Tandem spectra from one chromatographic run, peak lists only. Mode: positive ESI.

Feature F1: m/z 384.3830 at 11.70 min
{"m_z": [81.0698, 83.0855, 85.1011, 93.0698, 95.0854, 97.0646, 97.1010, 100.0753, 107.0849, 109.1010, 111.0802, 111.1167, 114.0914, 121.1010, 123.1164, 135.1164, 149.1322, 163.1477, 331.3353, 338.3404, 349.3455, 366.3723], "intensity": [257, 318, 98, 90, 266, 77, 357, 70, 102, 187, 113, 201, 94, 157, 105, 177, 136, 74, 223, 111, 447, 999]}

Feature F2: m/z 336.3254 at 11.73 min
{"m_z": [81.0699, 83.0855, 93.0697, 95.0854, 97.1010, 100.0755, 107.0853, 109.1010, 111.1165, 114.0911, 119.0853, 121.1009, 123.1166, 133.1009, 135.1165, 137.1323, 147.1164, 149.1322, 161.1322, 301.2879, 319.2987, 336.3255], "intensity": [895, 577, 211, 999, 457, 142, 215, 632, 223, 175, 173, 359, 360, 276, 264, 170, 203, 194, 192, 459, 839, 344]}

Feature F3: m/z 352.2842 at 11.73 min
{"m_z": [79.0540, 81.0699, 82.0647, 83.0852, 93.0697, 95.0855, 107.0851, 109.1010, 119.0851, 121.1010, 123.1166, 126.1274, 133.1004, 154.1218, 166.1587, 180.1376, 212.1641, 220.1684, 240.1586, 252.1950, 334.2745, 352.2841], "intensity": [54, 271, 53, 65, 185, 277, 155, 208, 58, 82, 62, 439, 53, 105, 416, 99, 482, 74, 89, 692, 70, 999]}

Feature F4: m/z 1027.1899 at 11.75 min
{"m_z": [91.0572, 92.0563, 114.0729, 149.0445, 167.0550, 168.0556, 221.0843, 225.0424, 226.0432, 239.0947, 240.0949, 299.0609, 300.0608, 344.9775, 359.0276, 418.9949, 419.9960, 460.9477, 478.9634, 595.9432, 729.9206, 743.9650], "intensity": [999, 42, 127, 426, 871, 134, 174, 220, 40, 635, 194, 265, 67, 231, 58, 186, 62, 65, 52, 47, 130, 42]}

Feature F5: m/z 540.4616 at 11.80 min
{"m_z": [76.0394, 81.0699, 83.0854, 93.0697, 95.0854, 97.1010, 107.0853, 109.1011, 111.1166, 121.1009, 123.1171, 135.1165, 137.1318, 149.1325, 205.1948, 219.2100, 223.2056, 237.2216, 298.2368, 312.2517, 316.2477, 330.2634], "intensity": [999, 141, 173, 68, 138, 146, 94, 100, 70, 226, 104, 180, 34, 99, 119, 35, 233, 100, 514, 363, 220, 129]}

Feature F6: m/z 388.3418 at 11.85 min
{"m_z": [83.0491, 101.0595, 111.0438, 129.0543, 147.0648, 241.1794, 259.1895], "intensity": [50, 409, 536, 917, 999, 35, 51]}

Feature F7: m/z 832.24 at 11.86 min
{"m_z": [91.0573, 114.0733, 149.0449, 167.0552, 221.0835, 225.0425, 227.0224, 239.0944, 268.9780, 281.0501, 283.0303, 285.0088, 299.0606, 303.0196, 342.9971, 344.9759, 355.0692, 359.0272, 373.0809, 415.0356, 418.9934, 429.0867], "intensity": [606, 68, 142, 421, 147, 271, 45, 615, 77, 103, 68, 403, 920, 48, 46, 186, 999, 313, 116, 75, 111, 61]}

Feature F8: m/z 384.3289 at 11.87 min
{"m_z": [81.0698, 83.0854, 93.0697, 95.0853, 97.1010, 105.0697, 107.0854, 109.1010, 111.1166, 121.1010, 123.1166, 133.1010, 135.1165, 137.1323, 147.1165, 149.1322, 161.1321, 301.2877, 319.2985, 336.3253, 367.3022, 384.3284], "intensity": [765, 448, 178, 900, 427, 142, 186, 551, 184, 351, 355, 209, 270, 153, 198, 152, 181, 456, 999, 487, 191, 691]}

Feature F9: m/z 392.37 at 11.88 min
{"m_z": [89.0596, 149.0230, 150.0264, 167.0335, 168.0369], "intensity": [15, 999, 508, 174, 88]}

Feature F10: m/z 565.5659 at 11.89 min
{"m_z": [281.2942, 282.2782, 299.3045, 309.3252, 310.3091, 327.3360, 547.5551, 565.5648], "intensity": [295, 999, 210, 283, 986, 187, 12, 128]}

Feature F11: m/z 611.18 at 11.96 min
{"m_z": [91.0572, 92.0558, 114.0731, 149.0444, 167.0550, 168.0553, 221.0838, 239.0944, 240.0952, 268.9771, 282.2772, 285.0087, 286.0089, 299.0606, 300.0610, 310.3070, 345.9760, 355.0692, 356.0697, 373.0790, 374.0806, 419.9954], "intensity": [794, 72, 110, 121, 285, 87, 123, 457, 248, 97, 97, 509, 404, 373, 339, 74, 77, 620, 999, 89, 127, 158]}

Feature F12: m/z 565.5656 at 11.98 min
{"m_z": [281.2941, 282.2781, 299.3044, 309.3251, 310.3091, 327.3359, 547.5549, 565.5651], "intensity": [310, 999, 225, 300, 985, 219, 14, 125]}

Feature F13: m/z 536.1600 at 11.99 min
{"m_z": [91.0572, 149.0445, 167.0551, 221.0837, 223.0633, 225.0424, 239.0943, 266.9980, 281.0499, 283.0294, 297.0815, 299.0605, 322.0770, 344.9757, 359.0277, 415.0356, 503.1060], "intensity": [81, 167, 272, 29, 41, 47, 80, 11, 118, 65, 10, 999, 11, 152, 83, 130, 42]}

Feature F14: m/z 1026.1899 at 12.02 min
{"m_z": [91.0572, 114.0733, 149.0448, 167.0552, 221.0836, 225.0421, 227.0199, 239.0947, 285.0091, 299.0611, 344.9769, 355.0699, 359.0279, 418.9904, 460.9511, 478.9600, 534.9677, 552.9802, 594.9401, 608.9804, 728.9193, 742.9694], "intensity": [999, 166, 464, 904, 268, 292, 53, 629, 57, 270, 179, 50, 131, 242, 159, 73, 63, 51, 145, 59, 142, 67]}

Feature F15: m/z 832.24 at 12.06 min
{"m_z": [91.0573, 114.0729, 149.0450, 167.0552, 221.0829, 225.0425, 239.0947, 266.9964, 268.9779, 281.0504, 283.0290, 285.0091, 299.0607, 303.0192, 313.2718, 344.9761, 355.0695, 359.0283, 373.0791, 415.0370, 418.9935, 595.4827], "intensity": [575, 93, 134, 421, 138, 239, 491, 23, 41, 114, 87, 395, 900, 29, 35, 177, 999, 292, 111, 131, 111, 27]}

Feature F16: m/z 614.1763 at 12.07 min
{"m_z": [91.0573, 93.0542, 133.0851, 149.0443, 167.0551, 227.2001, 239.0945, 240.0950, 241.0924, 285.0075, 286.0081, 287.0063, 288.0057, 299.0617, 300.0602, 301.0583, 355.0707, 356.0716, 357.0681, 358.0682, 359.0643, 420.9942], "intensity": [354, 47, 60, 51, 123, 999, 151, 67, 195, 56, 56, 266, 50, 58, 46, 181, 50, 140, 382, 187, 293, 49]}

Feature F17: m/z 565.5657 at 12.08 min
{"m_z": [281.2941, 282.2782, 299.3045, 309.3251, 310.3092, 327.3360, 547.5569, 565.5655], "intensity": [289, 999, 201, 287, 977, 194, 14, 134]}

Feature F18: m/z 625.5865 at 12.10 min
{"m_z": [307.3096, 308.2937, 325.3203, 571.5548, 589.5652], "intensity": [397, 999, 277, 11, 436]}

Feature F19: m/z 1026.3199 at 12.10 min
{"m_z": [91.0573, 114.0732, 138.9436, 149.0444, 167.0554, 190.0705, 221.0853, 225.0427, 239.0948, 285.0119, 299.0606, 344.9773, 355.0684, 359.0276, 418.9946, 427.1298, 460.9523, 534.9672, 608.9859, 707.0532, 713.0068, 861.9522], "intensity": [999, 123, 55, 416, 958, 59, 98, 246, 604, 86, 273, 110, 120, 268, 90, 63, 88, 87, 81, 66, 62, 72]}

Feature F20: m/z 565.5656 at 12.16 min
{"m_z": [281.2942, 282.2782, 299.3046, 309.3253, 310.3092, 327.3361, 547.5549, 565.5658], "intensity": [301, 992, 216, 316, 999, 231, 12, 142]}

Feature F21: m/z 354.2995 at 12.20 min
{"m_z": [81.0698, 82.0648, 84.0441, 87.0439, 91.9140, 95.0853, 103.0752, 109.1012, 109.9739, 119.0705, 168.1745, 180.1376, 194.0092, 212.1640, 238.2525, 336.2936, 354.2995], "intensity": [135, 36, 65, 67, 38, 181, 999, 61, 30, 47, 610, 225, 33, 914, 33, 40, 439]}

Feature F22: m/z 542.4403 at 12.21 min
{"m_z": [76.0394, 81.0699, 83.0855, 93.0697, 95.0854, 97.0647, 97.1010, 107.0854, 109.1010, 111.0800, 111.1166, 121.1009, 123.1166, 135.1165, 149.1322, 191.1789, 199.1687, 209.1895, 238.2161, 284.2211, 298.2366, 302.2314], "intensity": [999, 74, 111, 53, 105, 43, 95, 73, 120, 31, 50, 186, 40, 150, 71, 178, 37, 185, 43, 684, 126, 151]}

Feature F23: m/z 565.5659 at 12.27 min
{"m_z": [281.2942, 282.2783, 299.3048, 309.3252, 310.3092, 327.3359, 547.5563, 565.5654], "intensity": [280, 999, 212, 312, 981, 215, 13, 157]}

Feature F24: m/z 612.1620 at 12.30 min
{"m_z": [91.0572, 93.0695, 149.0445, 167.0552, 223.0635, 225.0422, 227.0224, 239.0953, 241.0919, 281.0514, 285.0082, 286.0106, 287.0064, 297.0809, 299.0606, 301.0593, 311.3134, 355.0691, 356.0718, 357.0674, 373.0797, 447.3480], "intensity": [296, 33, 36, 89, 232, 284, 43, 135, 44, 110, 233, 49, 100, 90, 999, 94, 51, 497, 36, 315, 107, 31]}

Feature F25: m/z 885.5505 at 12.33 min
{"m_z": [83.0854, 92.9327, 99.0803, 100.1089, 103.9166, 107.0851, 447.2168, 473.1939, 474.2050, 475.2132, 519.2425, 533.2206, 534.2253, 545.2141, 546.2184, 547.2322, 548.2357, 579.2596, 606.2443, 607.2527, 857.5557, 885.5505], "intensity": [14, 12, 13, 14, 13, 13, 17, 28, 29, 22, 97, 16, 25, 30, 68, 999, 26, 115, 187, 727, 54, 173]}

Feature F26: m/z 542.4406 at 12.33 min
{"m_z": [76.0394, 81.0699, 83.0855, 93.0696, 95.0852, 97.0646, 97.1008, 107.0851, 109.1010, 111.1167, 121.1008, 135.1169, 186.8070, 199.1680, 205.1944, 209.1896, 223.2058, 284.2203, 298.2372, 302.2335, 316.2469, 377.8786], "intensity": [999, 98, 100, 68, 89, 46, 157, 136, 100, 77, 205, 167, 46, 379, 68, 56, 71, 354, 500, 69, 70, 46]}

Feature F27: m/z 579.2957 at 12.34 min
{"m_z": [281.2947, 282.2777, 299.3057, 310.3100, 323.3051, 324.2879, 341.3152, 407.2228, 421.2377, 422.2447, 463.2184, 475.2112, 476.2182, 477.2276, 478.2307, 504.2490, 508.2822, 521.2524, 522.6729, 547.2639, 564.2718, 579.2955], "intensity": [30, 131, 19, 18, 62, 120, 28, 63, 156, 87, 22, 36, 34, 78, 21, 31, 65, 30, 19, 25, 883, 999]}

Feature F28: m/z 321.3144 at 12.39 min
{"m_z": [79.0542, 81.0699, 83.0855, 85.1013, 93.0699, 95.0855, 97.0395, 97.0648, 97.1010, 107.0855, 109.1011, 111.0807, 111.1164, 121.1009, 123.1168, 125.1328, 135.1163, 149.1330, 151.1481, 209.1642, 303.3030, 321.3170], "intensity": [31, 285, 320, 38, 75, 330, 121, 25, 325, 36, 260, 29, 136, 127, 126, 35, 174, 87, 29, 135, 184, 999]}

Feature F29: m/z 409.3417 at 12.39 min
{"m_z": [79.0544, 81.0698, 83.0855, 93.0697, 95.0853, 97.1009, 105.0695, 107.0852, 109.1012, 119.0853, 121.1007, 123.1167, 135.1166, 147.1163, 149.1322, 334.3094, 335.2938, 344.2949, 346.3091, 362.3039, 374.3026, 392.3136], "intensity": [260, 955, 473, 324, 999, 492, 212, 267, 638, 104, 215, 337, 197, 108, 208, 436, 201, 247, 280, 383, 106, 383]}

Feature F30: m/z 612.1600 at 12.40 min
{"m_z": [91.0572, 109.1009, 167.0551, 207.1371, 223.0629, 225.0422, 227.0218, 239.0939, 241.0922, 281.0499, 285.0092, 287.0061, 297.0806, 299.0607, 301.0584, 344.9766, 355.0695, 356.0714, 357.0670, 373.0793, 487.3635, 514.4724], "intensity": [287, 57, 61, 31, 312, 302, 67, 44, 71, 116, 298, 74, 139, 999, 52, 39, 606, 70, 336, 39, 49, 34]}

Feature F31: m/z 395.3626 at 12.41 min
{"m_z": [81.0699, 83.0853, 93.0700, 95.0853, 97.1010, 105.0699, 107.0858, 109.1013, 121.1015, 123.1167, 135.1168, 163.1483, 168.1746, 236.2002, 253.2264, 343.3006, 360.3263, 361.3098, 377.3523, 378.3357, 378.7231, 395.3629], "intensity": [86, 31, 37, 120, 24, 23, 59, 69, 38, 27, 30, 24, 81, 122, 147, 31, 205, 188, 641, 91, 20, 999]}

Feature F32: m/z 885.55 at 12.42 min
{"m_z": [446.2083, 447.2165, 473.1922, 474.2025, 475.2098, 500.2204, 501.2243, 518.2272, 519.2398, 533.2175, 534.2242, 545.2151, 546.2211, 547.2325, 548.2357, 575.2277, 579.2571, 605.2393, 606.2440, 607.2539, 857.5547, 885.5487], "intensity": [10, 27, 38, 58, 52, 10, 11, 11, 84, 36, 39, 56, 100, 999, 31, 23, 118, 29, 189, 692, 37, 195]}

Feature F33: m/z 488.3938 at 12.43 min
{"m_z": [81.0698, 95.0855, 109.1010, 127.1114, 199.1321, 218.1070, 314.1045, 327.2520, 377.3237], "intensity": [18, 19, 117, 374, 96, 16, 16, 999, 16]}

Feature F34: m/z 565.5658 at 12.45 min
{"m_z": [81.0698, 83.0855, 119.0856, 133.1009, 281.2942, 282.2781, 299.2746, 299.3049, 309.3255, 310.3092, 327.3359, 547.5515, 565.5665], "intensity": [14, 11, 10, 17, 276, 988, 14, 193, 268, 999, 214, 12, 143]}

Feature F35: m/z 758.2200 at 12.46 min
{"m_z": [91.0571, 114.0731, 149.0445, 167.0550, 190.0707, 221.0838, 225.0424, 227.0217, 239.0943, 281.0497, 283.0293, 285.0085, 299.0605, 324.9854, 341.0164, 342.9963, 344.9756, 355.0690, 359.0275, 415.0355, 429.0876, 503.1060], "intensity": [343, 42, 163, 356, 19, 81, 202, 33, 247, 106, 52, 102, 999, 21, 33, 39, 151, 124, 372, 125, 112, 61]}

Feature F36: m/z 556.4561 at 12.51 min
{"m_z": [76.0394, 81.0699, 83.0855, 89.0596, 93.0698, 95.0853, 97.0644, 97.1009, 107.0852, 109.1010, 111.1169, 121.1010, 123.1166, 135.1165, 149.1327, 196.9953, 205.1945, 223.2050, 252.2306, 273.0237, 298.2365, 316.2469], "intensity": [999, 92, 94, 18, 30, 87, 19, 100, 24, 178, 36, 122, 92, 116, 153, 18, 84, 107, 33, 18, 919, 154]}

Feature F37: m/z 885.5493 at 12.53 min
{"m_z": [83.0855, 446.2091, 447.2156, 473.1975, 474.2046, 475.2118, 519.2422, 533.2171, 534.2226, 535.3895, 545.2156, 546.2213, 547.2327, 548.2365, 579.2579, 605.2444, 606.2428, 607.2530, 631.3336, 857.5528, 885.5498], "intensity": [13, 14, 24, 87, 109, 65, 90, 58, 82, 12, 78, 142, 999, 71, 135, 44, 223, 763, 16, 27, 300]}

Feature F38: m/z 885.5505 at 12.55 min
{"m_z": [83.0857, 164.9955, 266.8264, 368.6960, 426.3889, 473.1970, 474.2036, 475.2075, 506.2293, 519.2372, 533.2173, 534.2229, 545.2140, 546.2216, 547.2331, 548.2348, 579.2612, 605.2422, 606.2426, 607.2549, 857.5515, 885.5492], "intensity": [24, 20, 21, 21, 21, 62, 79, 39, 24, 83, 75, 87, 62, 126, 999, 75, 112, 25, 232, 763, 35, 283]}

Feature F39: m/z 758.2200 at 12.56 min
{"m_z": [91.0572, 114.0731, 149.0446, 167.0551, 221.0840, 225.0426, 227.0218, 239.0945, 268.9774, 281.0499, 283.0295, 285.0088, 299.0607, 324.9857, 341.0168, 342.9964, 344.9759, 355.0694, 359.0278, 415.0358, 429.0878, 503.1062], "intensity": [250, 22, 195, 325, 82, 192, 32, 256, 23, 113, 52, 105, 999, 26, 35, 34, 155, 143, 370, 125, 117, 65]}

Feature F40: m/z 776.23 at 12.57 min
{"m_z": [91.0572, 114.0731, 149.0445, 167.0551, 223.0632, 225.0425, 227.0216, 239.0945, 268.9775, 281.0500, 283.0295, 285.0088, 297.0811, 299.0606, 303.0191, 342.9963, 344.9759, 355.0693, 359.0277, 371.1004, 373.0797, 429.0878], "intensity": [755, 88, 141, 295, 322, 313, 64, 83, 124, 104, 67, 713, 77, 968, 78, 62, 64, 999, 631, 264, 116, 227]}

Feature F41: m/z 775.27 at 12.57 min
{"m_z": [91.0573, 149.0446, 167.0552, 168.0561, 221.0841, 222.0848, 223.0810, 225.0428, 226.0435, 227.0404, 239.0945, 240.0952, 241.0913, 242.0925, 295.1009, 296.1038, 297.1001, 299.0607, 300.0621, 301.0584, 302.0598, 371.1192], "intensity": [442, 310, 584, 109, 281, 162, 128, 743, 332, 312, 999, 569, 375, 115, 193, 139, 115, 475, 334, 343, 136, 119]}

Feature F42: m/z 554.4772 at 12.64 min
{"m_z": [76.0394, 81.0700, 83.0855, 95.0854, 97.0650, 97.1012, 107.0853, 107.9665, 109.1010, 111.1166, 121.1014, 123.1167, 135.1164, 137.1322, 149.1330, 219.2104, 237.2212, 255.2312, 266.2474, 312.2523, 330.2628, 355.0682], "intensity": [999, 209, 153, 161, 34, 154, 53, 38, 59, 58, 178, 48, 181, 41, 39, 148, 373, 48, 47, 775, 217, 44]}

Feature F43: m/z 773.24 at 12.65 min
{"m_z": [91.0572, 149.0446, 150.0443, 167.0552, 168.0551, 221.0841, 222.0850, 225.0426, 226.0430, 227.0218, 228.0214, 239.0945, 240.0953, 281.0497, 295.1023, 296.1029, 299.0607, 300.0612, 313.1125, 369.1214, 370.1220, 447.3461], "intensity": [214, 174, 34, 435, 105, 289, 114, 626, 217, 94, 32, 999, 392, 37, 227, 140, 424, 239, 46, 130, 120, 31]}

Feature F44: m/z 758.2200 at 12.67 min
{"m_z": [91.0572, 114.0731, 149.0445, 167.0550, 221.0838, 225.0424, 227.0217, 239.0943, 268.9775, 281.0498, 283.0293, 285.0085, 299.0605, 324.9851, 341.0165, 342.9962, 344.9757, 355.0691, 359.0276, 415.0356, 429.0875, 503.1058], "intensity": [231, 17, 183, 328, 79, 190, 34, 251, 20, 110, 53, 108, 999, 24, 35, 38, 153, 146, 380, 133, 118, 59]}

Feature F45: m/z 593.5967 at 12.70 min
{"m_z": [282.2789, 309.3253, 310.3093, 327.3362, 338.3409, 593.5953], "intensity": [31, 317, 999, 192, 23, 58]}

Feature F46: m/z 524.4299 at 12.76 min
{"m_z": [76.0394, 81.0699, 83.0855, 93.0698, 95.0856, 107.0852, 109.1013, 121.1009, 123.1164, 135.1167, 149.1323, 155.9798, 191.1796, 205.1947, 209.1894, 223.2050, 284.2214, 298.2368, 302.2316, 316.2486, 355.3092, 413.3254], "intensity": [999, 94, 91, 47, 74, 80, 162, 250, 56, 193, 56, 45, 67, 69, 180, 70, 487, 387, 174, 84, 48, 69]}

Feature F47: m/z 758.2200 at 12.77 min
{"m_z": [91.0571, 114.0731, 149.0445, 167.0550, 221.0839, 225.0424, 227.0217, 239.0943, 268.9776, 281.0497, 283.0294, 285.0085, 299.0605, 324.9853, 341.0168, 342.9964, 344.9756, 355.0691, 359.0276, 415.0356, 429.0876, 503.1061], "intensity": [309, 33, 164, 354, 83, 193, 34, 253, 19, 106, 49, 103, 999, 21, 32, 37, 157, 140, 381, 133, 113, 64]}

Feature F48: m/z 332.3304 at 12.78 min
{"m_z": [91.0541, 119.0852, 240.2680, 332.3302], "intensity": [380, 40, 219, 999]}

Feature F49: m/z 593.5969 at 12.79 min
{"m_z": [282.2776, 309.3252, 310.3092, 327.3362, 338.3404, 593.5942], "intensity": [24, 313, 999, 200, 21, 79]}

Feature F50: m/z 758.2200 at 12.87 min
{"m_z": [91.0572, 114.0732, 149.0446, 167.0551, 221.0841, 225.0425, 227.0221, 239.0944, 268.9771, 281.0500, 283.0295, 285.0086, 299.0606, 324.9846, 341.0169, 342.9966, 344.9756, 355.0692, 359.0277, 415.0358, 429.0879, 503.1065], "intensity": [320, 34, 146, 340, 75, 197, 35, 246, 21, 103, 47, 89, 999, 22, 29, 36, 151, 130, 385, 125, 108, 58]}

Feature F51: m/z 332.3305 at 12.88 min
{"m_z": [91.0541, 119.0854, 240.2682, 332.3303], "intensity": [350, 36, 223, 999]}

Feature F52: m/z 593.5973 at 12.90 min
{"m_z": [282.2778, 309.3254, 310.3093, 327.3362, 334.2394, 338.3411, 352.2523, 593.5948], "intensity": [19, 297, 999, 197, 12, 16, 11, 87]}

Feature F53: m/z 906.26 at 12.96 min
{"m_z": [91.0572, 149.0445, 167.0551, 221.0840, 225.0427, 227.0221, 239.0942, 268.9779, 281.0489, 283.0283, 285.0086, 299.0606, 303.0204, 342.9955, 344.9767, 355.0693, 359.0278, 373.0796, 415.0337, 418.9964, 429.0884, 751.3969], "intensity": [812, 215, 520, 233, 488, 47, 829, 64, 105, 48, 403, 819, 62, 39, 178, 955, 999, 117, 46, 56, 604, 36]}

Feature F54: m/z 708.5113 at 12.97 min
{"m_z": [85.1013, 89.0596, 95.0854, 133.0858, 199.1698, 200.9518, 227.2001, 236.1486, 255.2305, 305.1410, 327.0771, 383.1401, 439.1418, 439.2027, 495.2648, 498.3763, 551.3271, 607.3898, 663.4523], "intensity": [12, 47, 16, 12, 16, 11, 849, 50, 18, 57, 159, 334, 18, 557, 999, 11, 521, 556, 422]}

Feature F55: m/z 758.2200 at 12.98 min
{"m_z": [91.0572, 114.0732, 149.0446, 167.0551, 221.0840, 225.0423, 227.0220, 239.0944, 268.9774, 281.0501, 283.0290, 285.0087, 285.2410, 299.0606, 341.0166, 342.9972, 344.9755, 355.0692, 359.0278, 415.0357, 429.0881, 503.1050], "intensity": [325, 33, 139, 345, 68, 196, 27, 240, 26, 106, 52, 89, 24, 999, 25, 30, 142, 136, 355, 138, 110, 64]}

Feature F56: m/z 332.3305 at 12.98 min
{"m_z": [91.0541, 119.0853, 240.2681, 332.3303], "intensity": [388, 33, 238, 999]}

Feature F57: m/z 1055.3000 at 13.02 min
{"m_z": [91.0571, 149.0443, 167.0551, 168.0559, 221.0843, 225.0426, 226.0430, 239.0945, 240.0948, 281.0505, 285.0085, 286.0093, 299.0606, 300.0606, 344.9756, 355.0692, 356.0695, 359.0273, 360.0281, 373.0801, 415.0363, 429.0880], "intensity": [812, 180, 581, 83, 174, 506, 120, 768, 167, 105, 322, 115, 999, 405, 146, 648, 319, 435, 194, 110, 95, 100]}

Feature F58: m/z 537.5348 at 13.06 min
{"m_z": [254.2471, 281.2943, 282.2783, 299.3047, 310.3085, 519.5235, 537.5346], "intensity": [11, 339, 999, 261, 13, 11, 91]}

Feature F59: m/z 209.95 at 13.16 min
{"m_z": [84.9597, 85.9631, 86.9557, 86.9638, 102.9700, 104.9661, 104.9745, 122.9766, 122.9850, 127.9817, 127.9904, 143.9969, 145.0000, 145.9736, 145.9912, 146.0033, 146.0298, 151.0385, 163.9770, 168.0765, 168.9902, 192.1006], "intensity": [369, 98, 999, 578, 77, 193, 114, 73, 44, 146, 93, 34, 49, 80, 248, 151, 219, 50, 86, 135, 35, 44]}

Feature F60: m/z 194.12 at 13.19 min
{"m_z": [81.9352, 88.9520, 107.0490, 111.9681, 116.9484, 117.9561, 123.9693, 129.9566, 129.9786, 130.0167, 135.0437, 138.9562, 141.9699, 147.9662, 152.9467, 152.9948, 170.9571, 170.9727, 170.9834, 176.0696, 176.1064, 194.1171], "intensity": [11, 11, 35, 108, 20, 20, 18, 16, 58, 27, 498, 10, 57, 30, 16, 18, 18, 47, 14, 10, 11, 999]}

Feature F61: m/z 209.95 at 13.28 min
{"m_z": [84.9597, 85.9630, 86.9556, 86.9638, 102.9703, 104.9662, 104.9741, 118.0346, 127.9821, 127.9906, 144.9997, 145.9918, 146.0017, 146.0293, 150.0921, 151.0387, 151.9782, 164.0403, 168.0767, 168.9896, 184.9528, 192.1006], "intensity": [304, 75, 999, 612, 61, 201, 85, 61, 137, 88, 76, 294, 165, 385, 55, 60, 76, 84, 69, 59, 161, 275]}
